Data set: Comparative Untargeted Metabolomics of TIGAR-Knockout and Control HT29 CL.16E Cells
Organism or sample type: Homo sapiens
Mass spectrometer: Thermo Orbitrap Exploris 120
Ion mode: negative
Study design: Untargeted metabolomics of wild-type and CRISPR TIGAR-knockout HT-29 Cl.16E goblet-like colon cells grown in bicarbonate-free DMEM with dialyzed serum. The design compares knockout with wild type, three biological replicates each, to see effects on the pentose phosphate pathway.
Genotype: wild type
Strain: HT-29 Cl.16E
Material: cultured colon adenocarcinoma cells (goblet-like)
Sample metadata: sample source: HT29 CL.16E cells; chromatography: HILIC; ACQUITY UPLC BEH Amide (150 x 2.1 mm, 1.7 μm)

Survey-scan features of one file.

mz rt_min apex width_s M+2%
310.9350 7.84 1.2e6 16 -
96.9774 7.84 8.7e5 8 -
979.3408 7.84 8.5e5 7 -
89.0428 7.84 7.1e5 21 -
866.7152 7.84 6.6e5 4 -
944.6867 7.84 6.5e5 6 -
670.7552 7.84 5.7e5 19 -
714.7536 7.84 5.5e5 10 -
190.9436 7.84 5.2e5 12 -
917.6988 7.84 5.1e5 11 -
401.8705 7.84 4.1e6 16 -
897.7031 7.84 3.7e6 11 -
362.8904 7.84 2.9e6 16 -
613.7995 7.84 2.9e6 12 -
908.7055 7.84 2.8e6 11 -
825.7285 7.84 2.6e6 13 -
683.4392 7.84 2.4e6 9 -
767.4128 7.84 2.4e6 7 -
156.9551 7.84 1.6e6 5 -
686.7769 7.84 1.3e6 11 -
752.7540 7.84 1.2e6 5 -
1001.3318 7.84 1.2e6 2 -
387.8778 7.84 9.7e5 12 -
645.2902 7.84 9.1e5 4 -
91.6367 7.84 8.8e5 13 -
951.1865 7.84 8.5e5 7 -
984.1728 7.84 8.4e5 10 -
895.7021 7.84 8.1e5 4 -
434.8550 7.84 7.8e5 9 -
351.8892 7.84 7.3e5 6 -
588.7943 7.84 7.1e5 3 -
838.3903 7.84 6.8e5 4 -
73.9758 7.84 6.2e5 11 -
874.0468 7.84 6.2e5 4 -
719.4292 7.84 5.2e5 10 -
100.9856 7.85 4.0e6 6 -
296.9193 7.85 2.8e6 17 -
526.8283 7.85 2.0e6 8 -
633.2944 7.85 2.0e6 12 -
202.9526 7.85 2.0e6 18 -
1014.6696 7.85 1.8e6 11 -
508.8477 7.85 1.4e6 12 -
144.9755 7.85 9.0e5 5 -
230.9475 7.85 8.8e5 9 -
683.7736 7.85 7.4e5 7 -
813.7330 7.85 6.8e5 4 -
940.6879 7.85 5.6e5 6 -
923.3604 7.85 5.5e5 2 -
811.7352 7.85 5.3e5 5 -
256.9268 7.85 2.7e6 17 -
348.3869 7.85 2.1e6 14 -
654.7892 7.85 9.1e5 9 -
825.0598 7.85 8.9e5 3 -
1037.1548 7.85 8.5e5 5 -
732.4261 7.85 7.9e5 7 -
724.0852 7.85 7.8e5 6 -
888.0395 7.85 5.9e5 6 -
774.7487 7.85 5.1e5 4 -
163.9633 7.85 5.0e5 2 -
963.1828 7.85 4.8e5 8 -
970.6812 7.85 2.7e6 13 -
754.0820 7.85 2.6e6 10 -
794.7279 7.85 1.3e6 5 -
646.7887 7.85 1.2e6 9 -
696.7695 7.85 1.1e6 8 -
540.8196 7.85 8.3e5 12 -
790.0726 7.85 6.7e5 5 -
70.3107 7.85 5.7e5 12 -
880.7131 7.85 4.9e5 2 -
802.7347 7.86 3.1e6 8 -
983.6711 7.86 2.8e6 10 -
732.0915 7.86 2.6e6 8 -
686.2764 7.86 1.9e6 11 -
468.8551 7.86 1.8e6 16 -
336.9004 7.86 1.4e6 17 -
96.9883 7.86 1.1e6 20 -
738.0815 7.86 6.2e5 5 -
932.6946 7.86 5.6e5 9 -
255.9428 7.86 5.6e5 14 -
931.3584 7.86 5.5e5 5 -
84.9907 7.86 5.0e5 13 -
737.4161 7.86 8.8e5 5 -
321.9146 7.86 5.9e5 12 -
429.8794 7.86 5.0e5 11 -
719.2622 7.87 2.1e6 12 -
873.3772 7.87 1.9e6 9 -
368.8836 7.87 1.9e6 13 -
739.2586 7.87 1.9e6 11 -
772.2442 7.87 1.4e6 9 -
823.7413 7.87 1.2e6 11 -
789.7381 7.87 9.1e5 4 -
189.9427 7.87 7.7e5 18 -
754.7508 7.87 7.5e5 5 -
270.9286 7.87 7.5e5 15 -
906.6883 7.87 5.5e5 5 -
614.8131 7.87 5.4e5 8 -
830.3842 7.87 5.2e5 6 -
588.8355 7.87 5.1e5 4 -
749.7607 7.87 5.1e5 2 -
878.2087 7.87 1.0e6 4 -
991.6580 7.87 1.0e6 4 -
936.0139 7.87 7.4e5 2 -
474.8476 7.87 6.8e5 11 -
586.8173 7.87 6.7e5 14 -
648.1181 7.87 5.7e5 5 -
930.1969 7.87 5.6e5 9 -
788.7360 7.87 4.8e5 6 -
877.7068 7.88 4.1e6 10 -
620.7834 7.88 2.7e6 18 -
402.8831 7.88 2.7e6 14 -
453.8497 7.88 2.5e6 12 -
368.3831 7.88 2.4e6 12 -
190.9550 7.88 2.3e6 16 -
571.8200 7.88 2.3e6 15 -
751.2545 7.88 2.0e6 7 -
718.2690 7.88 2.0e6 9 -
771.2510 7.88 1.5e6 9 -
666.7825 7.88 1.5e6 11 -
507.8354 7.88 1.4e6 15 -
804.2368 7.88 1.2e6 7 -
938.6759 7.88 1.1e6 16 -
384.8752 7.88 1.0e6 14 -
416.8988 7.88 1.0e6 14 -
843.3803 7.88 1.0e6 2 -
694.7591 7.88 9.9e5 4 -
688.7639 7.88 7.8e5 6 -
449.8603 7.88 6.9e5 16 -
489.8530 7.88 6.1e5 15 -
427.8784 7.88 6.0e5 11 -
202.0788 7.88 3.7e6 2 -
673.7655 7.88 3.1e6 18 -
779.7297 7.88 2.1e6 16 -
799.7258 7.88 1.9e6 17 -
134.9731 7.88 1.6e6 4 -
560.3160 7.88 1.4e6 8 -
931.1907 7.88 7.7e5 1 -
449.8431 7.88 6.9e5 4 -
323.8829 7.88 6.1e5 3 -
906.1925 7.88 5.2e5 3 -
958.6723 7.89 1.1e6 6 -
900.6918 7.89 9.9e5 6 -
860.7166 7.89 7.5e5 8 -
971.3349 7.89 6.4e5 9 -
342.8826 7.89 6.2e5 3 -
747.2461 7.89 6.1e5 5 -
701.7489 7.89 5.5e5 2 -
782.0764 7.89 5.2e5 2 -
780.2318 7.89 5.1e5 3 -
832.7119 7.89 1.8e6 15 -
905.6897 7.89 1.2e6 4 -
706.2590 7.89 5.2e5 4 -
163.9635 7.89 5.2e5 3 -
376.8974 7.89 4.9e5 17 -
178.9340 7.89 9.2e5 5 -
415.8575 7.90 9.4e5 4 -
481.8293 7.90 7.2e5 4 -
212.9506 7.90 6.3e5 1 -
521.8220 7.90 6.0e5 2 -
564.7910 7.91 4.7e5 19 -
91.0221 7.91 5.1e5 23 -
78.9590 7.94 1.4e6 4 -
112.9611 7.94 1.3e6 1 -
162.9599 7.94 5.5e6 1 -
194.9058 7.94 1.8e6 2 -
95.9802 7.95 1.4e6 29 -
197.9939 7.96 5.0e5 2 -
197.0932 7.97 5.3e5 3 -
164.9550 7.98 2.6e6 48 -
154.0622 7.98 8.0e5 5 -
194.9059 7.99 2.6e6 5 -
78.9590 7.99 1.4e6 6 -
197.0932 7.99 6.5e5 4 -
198.0327 7.99 6.1e5 2 -
112.9612 8.02 1.3e6 2 -
197.9939 8.04 6.6e5 5 -
112.9611 8.04 1.2e6 1 -
156.9442 8.04 5.7e5 8 -
198.0327 8.05 6.2e5 2 -
78.9590 8.05 1.2e6 2 -
96.9696 8.06 1.6e6 14 -
154.0622 8.06 8.4e5 2 -
122.9676 8.07 6.9e5 7 -
155.9470 8.08 9.7e5 4 -
197.9939 8.08 6.3e5 2 -
77.9696 8.08 5.8e5 16 -
198.0327 8.08 6.8e5 3 -
197.0932 8.08 6.7e5 6 -
154.0622 8.09 7.7e5 16 -
155.9470 8.10 1.2e6 2 -
198.9911 8.11 4.7e5 3 -
194.9059 8.12 2.8e6 6 -
116.9286 8.12 1.2e6 12 -
155.9469 8.13 1.1e6 1 -
198.0327 8.13 6.6e5 8 -
155.9469 8.15 1.3e6 1 -
89.0428 8.15 4.9e5 1 -
112.9611 8.15 1.3e6 8 -
95.9802 8.16 1.8e6 17 -
223.0283 8.17 9.7e5 48 -
194.9059 8.18 3.4e6 5 -
